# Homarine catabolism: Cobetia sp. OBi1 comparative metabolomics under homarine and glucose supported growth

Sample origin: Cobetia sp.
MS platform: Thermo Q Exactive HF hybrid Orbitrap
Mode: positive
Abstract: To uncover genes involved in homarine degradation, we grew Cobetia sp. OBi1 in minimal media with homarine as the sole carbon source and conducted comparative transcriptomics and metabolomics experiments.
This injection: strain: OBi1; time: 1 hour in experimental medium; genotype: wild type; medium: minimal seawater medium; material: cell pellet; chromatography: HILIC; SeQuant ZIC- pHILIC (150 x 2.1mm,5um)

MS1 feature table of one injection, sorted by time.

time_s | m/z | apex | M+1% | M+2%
367 | 391.284 | 3.2e4 | - | -
367 | 275.277 | 2.6e4 | - | -
367 | 110.035 | 1.9e4 | - | -
368 | 151.012 | 5.0e4 | - | -
368 | 400.992 | 3.0e4 | - | -
369 | 290.269 | 5.6e4 | - | -
369 | 313.996 | 4.8e4 | - | -
369 | 338.056 | 3.6e4 | - | -
369 | 357.967 | 2.9e4 | - | -
369 | 268.155 | 2.4e4 | - | -
369 | 247.166 | 2.1e4 | - | -
369 | 244.263 | 1.9e4 | - | -
369 | 273.254 | 1.9e4 | - | -
370 | 149.014 | 9.0e4 | - | -
370 | 112.076 | 7.2e4 | - | -
370 | 162.009 | 6.7e4 | - | -
370 | 204.044 | 6.0e4 | - | -
370 | 273.089 | 4.3e4 | - | -
370 | 358.201 | 3.5e4 | - | -
370 | 397.974 | 3.0e4 | - | -
370 | 212.212 | 1.9e4 | - | -
370 | 189.020 | 1.7e4 | - | -
370 | 432.238 | 1.7e4 | - | -
370 | 438.379 | 1.4e4 | - | -
371 | 122.097 | 8.2e4 | - | -
371 | 116.107 | 8.2e4 | - | -
372 | 246.243 | 3.2e4 | - | -
372 | 95.086 | 1.9e4 | - | -
372 | 186.197 | 1.3e4 | - | -
372 | 123.080 | 1.2e4 | - | -
373 | 62.982 | 2.8e4 | - | -
373 | 386.977 | 1.7e4 | - | -
373 | 88.096 | 1.4e4 | - | -
374 | 269.035 | 6.8e4 | - | -
374 | 106.053 | 4.8e4 | - | -
374 | 144.065 | 1.9e4 | - | -
374 | 332.186 | 1.6e4 | - | -
374 | 262.238 | 1.3e4 | - | -
374 | 536.166 | 1.2e4 | - | -
374 | 101.108 | 1.1e4 | - | -
374 | 140.056 | 1.1e4 | - | -
374 | 202.217 | 1.0e4 | - | -
375 | 284.197 | 9.3e4 | - | -
375 | 272.970 | 5.0e4 | - | -
375 | 339.264 | 4.4e4 | - | -
375 | 128.954 | 2.4e4 | - | -
375 | 357.099 | 1.7e4 | - | -
375 | 403.025 | 1.3e4 | - | -
375 | 552.871 | 1.3e4 | - | -
375 | 78.956 | 7.9e3 | - | -
376 | 94.053 | 1.6e4 | - | -
376 | 304.285 | 1.0e4 | - | -
377 | 184.181 | 4.4e4 | - | -
377 | 193.095 | 1.2e4 | - | -
377 | 493.327 | 9.7e3 | - | -
377 | 316.285 | 9.1e3 | - | -
378 | 252.940 | 2.4e4 | - | -
378 | 113.079 | 1.7e4 | - | -
378 | 388.212 | 1.4e4 | - | -
379 | 141.047 | 2.8e4 | - | -
379 | 224.114 | 2.0e4 | - | -
379 | 96.064 | 1.7e4 | - | -
379 | 370.963 | 1.6e4 | - | -
379 | 313.176 | 1.6e4 | - | -
379 | 151.097 | 1.5e4 | - | -
379 | 436.342 | 1.3e4 | - | -
379 | 399.972 | 1.2e4 | - | -
379 | 237.946 | 1.0e4 | - | -
380 | 680.480 | 2.9e4 | 33 | -
380 | 141.062 | 1.8e4 | - | -
380 | 136.075 | 1.6e4 | - | -
380 | 146.081 | 1.6e4 | - | -
380 | 244.191 | 1.3e4 | - | -
380 | 288.944 | 1.2e4 | - | -
380 | 469.938 | 1.0e4 | - | -
380 | 336.326 | 1.0e4 | - | -
380 | 221.898 | 9.8e3 | - | -
380 | 241.060 | 9.5e3 | - | -
381 | 102.092 | 8.2e4 | - | -
381 | 96.056 | 8.2e4 | - | -
381 | 125.071 | 8.0e4 | - | -
381 | 107.061 | 6.1e4 | - | -
381 | 398.994 | 5.9e4 | - | -
381 | 120.081 | 3.7e4 | - | -
381 | 240.109 | 3.2e4 | - | -
381 | 125.082 | 3.1e4 | - | -
381 | 106.065 | 3.0e4 | - | -
381 | 85.051 | 2.9e4 | - | -
381 | 113.046 | 2.3e4 | - | -
381 | 250.942 | 2.2e4 | - | -
381 | 126.077 | 2.1e4 | - | -
381 | 134.096 | 2.1e4 | - | -
381 | 101.080 | 1.6e4 | - | -
381 | 220.170 | 1.2e4 | - | -
381 | 121.051 | 1.1e4 | - | -
381 | 128.082 | 1.1e4 | - | -
381 | 108.056 | 1.1e4 | - | -
381 | 114.105 | 1.0e4 | - | -
382 | 98.072 | 6.4e4 | - | -
382 | 69.045 | 4.9e4 | - | -
382 | 84.056 | 3.8e4 | - | -
382 | 110.072 | 3.2e4 | - | -
382 | 73.040 | 2.7e4 | - | -
382 | 144.081 | 1.8e4 | - | -
382 | 148.112 | 1.7e4 | - | -
382 | 97.051 | 1.5e4 | - | -
382 | 107.071 | 1.0e4 | - | -
382 | 269.107 | 9.2e3 | - | -
383 | 87.056 | 3.0e4 | - | -
383 | 97.065 | 1.9e4 | - | -
383 | 168.123 | 1.4e4 | - | -
383 | 339.921 | 1.2e4 | - | -
383 | 173.129 | 1.2e4 | - | -
383 | 144.928 | 1.1e4 | - | -
383 | 663.454 | 1.1e4 | - | -
383 | 297.131 | 9.2e3 | - | -
384 | 60.058 | 3.1e4 | - | -
384 | 415.212 | 1.5e4 | - | -
384 | 118.123 | 5.5e4 | - | -
384 | 97.040 | 4.8e4 | - | -
384 | 140.082 | 1.6e4 | - | -
384 | 171.138 | 1.6e4 | - | -
384 | 220.133 | 1.2e4 | - | -
385 | 324.077 | 3.9e4 | - | -
385 | 198.099 | 1.8e4 | - | -
385 | 124.076 | 1.8e4 | - | -
385 | 144.081 | 1.6e4 | - | -
385 | 195.099 | 1.5e4 | - | -
385 | 291.272 | 1.3e4 | - | -
385 | 117.102 | 1.2e4 | - | -
385 | 90.111 | 1.1e4 | - | -
385 | 493.327 | 1.0e4 | - | -
385 | 136.022 | 9.7e3 | - | -
385 | 310.045 | 9.6e3 | - | -
385 | 67.030 | 9.2e3 | - | -
385 | 78.956 | 8.8e3 | - | -
385 | 84.045 | 7.9e3 | - | -
386 | 186.197 | 1.4e4 | - | -
386 | 137.937 | 1.4e4 | - | -
386 | 114.066 | 1.3e4 | - | -
386 | 95.050 | 1.1e4 | - | -
386 | 200.055 | 1.1e4 | - | -
386 | 100.051 | 1.0e4 | - | -
387 | 316.285 | 1.0e4 | - | -
387 | 126.128 | 1.0e4 | - | -
388 | 124.087 | 7.9e4 | - | -
388 | 259.148 | 5.7e4 | - | -
388 | 241.155 | 3.5e4 | - | -
388 | 210.135 | 2.0e4 | - | -
388 | 128.071 | 1.8e4 | - | -
388 | 185.165 | 1.4e4 | - | -
388 | 340.268 | 1.1e4 | - | -
388 | 188.128 | 9.9e3 | - | -
388 | 123.100 | 8.9e3 | - | -
389 | 118.123 | 6.4e4 | - | -
389 | 175.002 | 2.2e4 | - | -
389 | 132.121 | 1.5e4 | - | -
389 | 360.181 | 1.2e4 | - | -
389 | 384.403 | 1.2e4 | - | -
389 | 72.045 | 1.1e4 | - | -
390 | 163.075 | 1.3e4 | - | -
390 | 330.264 | 1.2e4 | - | -
390 | 217.118 | 1.2e4 | - | -
390 | 140.056 | 1.1e4 | - | -
390 | 443.032 | 9.8e3 | - | -
391 | 227.020 | 1.7e4 | - | -
391 | 169.074 | 1.6e4 | - | -
391 | 456.027 | 1.2e4 | - | -
391 | 226.180 | 1.2e4 | - | -
391 | 108.058 | 1.0e4 | - | -
391 | 121.040 | 1.0e4 | - | -
391 | 122.060 | 9.8e3 | - | -
391 | 107.086 | 9.1e3 | - | -
391 | 716.522 | 9.1e3 | - | -
391 | 364.233 | 8.3e3 | - | -
392 | 148.097 | 8.1e4 | - | -
392 | 97.084 | 4.4e4 | - | -
392 | 147.055 | 4.3e4 | - | -
392 | 141.047 | 2.2e4 | - | -
392 | 364.136 | 1.8e4 | - | -
392 | 172.152 | 1.5e4 | - | -
392 | 104.037 | 1.4e4 | - | -
392 | 241.060 | 1.3e4 | - | -
392 | 233.112 | 1.1e4 | - | -
392 | 90.055 | 9.9e3 | - | -
392 | 198.113 | 9.9e3 | - | -
392 | 101.116 | 9.9e3 | - | -
392 | 183.102 | 9.5e3 | - | -
392 | 664.491 | 9.3e3 | - | -
393 | 116.127 | 2.1e4 | - | -
393 | 174.076 | 1.3e4 | - | -
394 | 138.477 | 3.4e4 | - | -
394 | 164.007 | 3.0e4 | - | -
394 | 318.300 | 1.2e4 | - | -
394 | 138.099 | 1.0e4 | - | -
394 | 245.096 | 9.2e3 | - | -
394 | 322.847 | 8.2e3 | - | -
395 | 186.197 | 1.7e4 | - | -
395 | 154.134 | 1.2e4 | - | -
395 | 318.028 | 1.1e4 | - | -
395 | 430.036 | 1.0e4 | - | -
395 | 68.050 | 1.0e4 | - | -
395 | 316.285 | 9.8e3 | - | -
395 | 342.203 | 8.0e3 | - | -
396 | 127.087 | 2.1e4 | - | -
396 | 82.066 | 1.5e4 | - | -
396 | 241.004 | 1.3e4 | - | -
396 | 428.276 | 9.2e3 | - | -
396 | 371.327 | 8.8e3 | - | -
397 | 78.035 | 2.6e4 | - | -
397 | 240.143 | 2.4e4 | - | -
397 | 132.056 | 1.8e4 | - | -
397 | 94.040 | 1.8e4 | - | -
397 | 108.069 | 1.3e4 | - | -
397 | 101.108 | 1.2e4 | - | -
397 | 444.867 | 1.1e4 | - | -
397 | 536.165 | 1.1e4 | - | -
397 | 324.846 | 1.1e4 | - | -
397 | 478.865 | 1.1e4 | - | -
397 | 403.026 | 1.0e4 | - | -
397 | 136.087 | 1.0e4 | - | -
397 | 194.887 | 9.6e3 | - | -
397 | 116.047 | 8.2e3 | - | -
398 | 313.144 | 2.4e4 | - | -
398 | 288.290 | 2.3e4 | - | -
398 | 132.965 | 1.8e4 | - | -
398 | 154.087 | 1.6e4 | - | -
398 | 181.014 | 1.5e4 | - | -
398 | 730.538 | 1.3e4 | - | -
398 | 415.212 | 1.3e4 | - | -
398 | 194.998 | 1.2e4 | - | -
398 | 474.894 | 1.2e4 | - | -
398 | 231.251 | 1.2e4 | - | -
398 | 111.081 | 1.2e4 | - | -
398 | 138.205 | 1.2e4 | - | -
398 | 447.347 | 1.1e4 | - | -
399 | 170.118 | 2.5e4 | - | -
399 | 107.071 | 1.3e4 | - | -
399 | 231.089 | 1.2e4 | - | -
399 | 67.042 | 1.2e4 | - | -
399 | 243.207 | 1.0e4 | - | -
400 | 227.016 | 1.2e4 | - | -
400 | 384.359 | 9.7e3 | - | -
400 | 144.081 | 9.7e3 | - | -
400 | 128.144 | 8.6e3 | - | -
401 | 138.176 | 1.3e4 | - | -
401 | 195.088 | 9.4e3 | - | -
401 | 60.067 | 8.1e3 | - | -
402 | 230.248 | 6.5e4 | - | -
402 | 89.080 | 6.4e4 | - | -
402 | 138.477 | 3.2e4 | - | -
402 | 365.146 | 2.4e4 | - | -
402 | 216.067 | 1.1e4 | - | -
402 | 188.128 | 1.1e4 | - | -
402 | 382.083 | 9.8e3 | - | -
403 | 145.986 | 7.8e4 | - | -
403 | 115.042 | 7.6e4 | - | -
403 | 286.151 | 5.2e4 | - | -
403 | 261.121 | 4.1e4 | - | -
403 | 144.102 | 2.6e4 | - | -
403 | 315.301 | 2.1e4 | - | -
403 | 202.217 | 1.4e4 | - | -
403 | 165.113 | 1.2e4 | - | -
403 | 458.180 | 1.1e4 | - | -
403 | 266.054 | 1.1e4 | - | -
403 | 442.869 | 1.0e4 | - | -
403 | 260.151 | 9.9e3 | - | -
403 | 129.077 | 9.3e3 | - | -
403 | 251.083 | 9.0e3 | - | -
403 | 219.899 | 8.6e3 | - | -
403 | 210.059 | 8.2e3 | - | -
404 | 128.107 | 1.1e4 | - | -
406 | 456.192 | 3.1e4 | - | -
407 | 250.080 | 8.3e4 | - | -
407 | 229.101 | 4.0e4 | - | -
407 | 85.040 | 1.1e4 | - | -
407 | 228.232 | 1.0e4 | - | -
407 | 228.123 | 9.3e3 | - | -
407 | 90.055 | 7.9e3 | - | -
408 | 123.081 | 1.7e4 | - | -
408 | 132.121 | 1.2e4 | - | -
408 | 186.953 | 8.8e3 | - | -
408 | 231.251 | 8.7e3 | - | -
409 | 140.062 | 2.4e4 | - | -
409 | 310.045 | 8.5e3 | - | -
409 | 312.910 | 8.1e3 | - | -
410 | 133.063 | 1.7e4 | - | -
410 | 157.170 | 1.4e4 | - | -
410 | 158.096 | 8.3e3 | - | -
410 | 493.327 | 7.9e3 | - | -
411 | 150.113 | 1.2e4 | - | -
411 | 158.137 | 9.9e3 | - | -
411 | 315.158 | 8.8e3 | - | -
412 | 118.052 | 3.3e4 | - | -
412 | 126.091 | 1.1e4 | - | -
412 | 114.128 | 8.4e3 | - | -
413 | 128.082 | 1.5e4 | - | -
413 | 107.046 | 1.1e4 | - | -
413 | 156.138 | 1.1e4 | - | -
413 | 339.921 | 1.0e4 | - | -
413 | 208.181 | 8.7e3 | - | -
414 | 76.076 | 3.7e4 | - | -
414 | 172.977 | 1.8e4 | - | -
414 | 180.982 | 1.0e4 | - | -
414 | 181.097 | 9.9e3 | - | -
415 | 152.054 | 3.4e4 | - | -
416 | 151.062 | 4.6e4 | - | -
416 | 339.141 | 3.6e4 | - | -
416 | 165.113 | 8.6e3 | - | -
417 | 102.055 | 3.3e4 | - | -
417 | 90.046 | 1.4e4 | - | -
417 | 143.082 | 1.1e4 | - | -
417 | 125.084 | 1.0e4 | - | -
417 | 211.108 | 9.1e3 | - | -
418 | 107.072 | 6.6e4 | - | -
418 | 106.075 | 8.6e3 | - | -
418 | 428.276 | 8.5e3 | - | -
418 | 473.265 | 8.2e3 | - | -
419 | 125.107 | 3.7e4 | - | -
419 | 188.958 | 2.9e4 | - | -
419 | 197.041 | 1.6e4 | - | -
419 | 430.037 | 9.9e3 | - | -
419 | 78.956 | 9.6e3 | - | -
419 | 195.088 | 8.9e3 | - | -
420 | 225.207 | 7.7e4 | - | -
420 | 294.119 | 3.6e4 | - | -
420 | 216.098 | 3.3e4 | - | -
420 | 187.144 | 1.6e4 | - | -
420 | 162.106 | 1.5e4 | - | -
420 | 107.090 | 9.4e3 | - | -
420 | 400.039 | 9.1e3 | - | -
420 | 412.087 | 8.2e3 | - | -
421 | 104.053 | 4.7e4 | - | -
422 | 340.268 | 1.1e4 | - | -
422 | 135.028 | 1.0e4 | - | -
422 | 89.073 | 9.7e3 | - | -
424 | 316.100 | 3.5e4 | - | -
424 | 113.048 | 3.3e4 | - | -
424 | 276.108 | 3.1e4 | - | -
424 | 155.004 | 1.8e4 | - | -
424 | 367.029 | 1.6e4 | - | -
424 | 328.136 | 1.1e4 | - | -
424 | 134.035 | 8.9e3 | - | -
425 | 134.033 | 5.5e4 | - | -
425 | 232.093 | 4.3e4 | - | -
425 | 116.045 | 3.2e4 | - | -
425 | 236.073 | 2.0e4 | - | -
425 | 423.183 | 1.7e4 | - | -
425 | 220.133 | 1.5e4 | - | -
425 | 158.081 | 1.4e4 | - | -
425 | 107.967 | 1.3e4 | - | -
425 | 99.025 | 1.2e4 | - | -
425 | 171.186 | 1.1e4 | - | -
425 | 194.022 | 1.1e4 | - | -
425 | 291.272 | 1.0e4 | - | -
425 | 318.300 | 9.8e3 | - | -
425 | 241.060 | 9.2e3 | - | -
425 | 140.986 | 8.6e3 | - | -
426 | 147.080 | 1.4e4 | - | -
426 | 186.185 | 1.0e4 | - | -
426 | 116.720 | 9.5e3 | - | -
426 | 126.128 | 8.8e3 | - | -
426 | 144.928 | 8.2e3 | - | -
426 | 117.378 | 8.1e3 | - | -
427 | 175.102 | 5.6e4 | - | -
427 | 400.888 | 2.0e4 | - | -
427 | 123.081 | 1.7e4 | - | -
427 | 161.012 | 1.7e4 | - | -
427 | 154.077 | 1.6e4 | - | -
427 | 170.104 | 1.5e4 | - | -
427 | 180.057 | 1.3e4 | - | -
427 | 145.097 | 1.3e4 | - | -
427 | 151.087 | 1.2e4 | - | -
427 | 114.128 | 9.5e3 | - | -
427 | 227.018 | 8.7e3 | - | -
427 | 183.149 | 8.7e3 | - | -
427 | 156.077 | 8.4e3 | - | -
428 | 99.038 | 3.6e4 | - | -
428 | 156.150 | 2.8e4 | - | -
428 | 168.066 | 2.0e4 | - | -
428 | 445.165 | 1.4e4 | - | -
428 | 401.114 | 1.1e4 | - | -
428 | 721.507 | 7.7e3 | - | -
429 | 128.954 | 2.3e4 | - | -
429 | 114.067 | 1.3e4 | - | -
429 | 212.212 | 1.1e4 | - | -
429 | 136.076 | 1.0e4 | - | -
429 | 136.022 | 1.0e4 | - | -
429 | 69.071 | 1.0e4 | - | -
429 | 272.258 | 9.6e3 | - | -
430 | 75.056 | 4.8e4 | - | -
430 | 158.165 | 4.8e4 | - | -
430 | 105.954 | 2.0e4 | - | -
430 | 186.196 | 1.4e4 | - | -
430 | 204.117 | 1.2e4 | - | -
430 | 474.894 | 1.1e4 | - | -
430 | 90.111 | 1.0e4 | - | -
430 | 140.034 | 9.1e3 | - | -
431 | 102.128 | 6.0e4 | - | -
431 | 250.051 | 3.9e4 | - | -
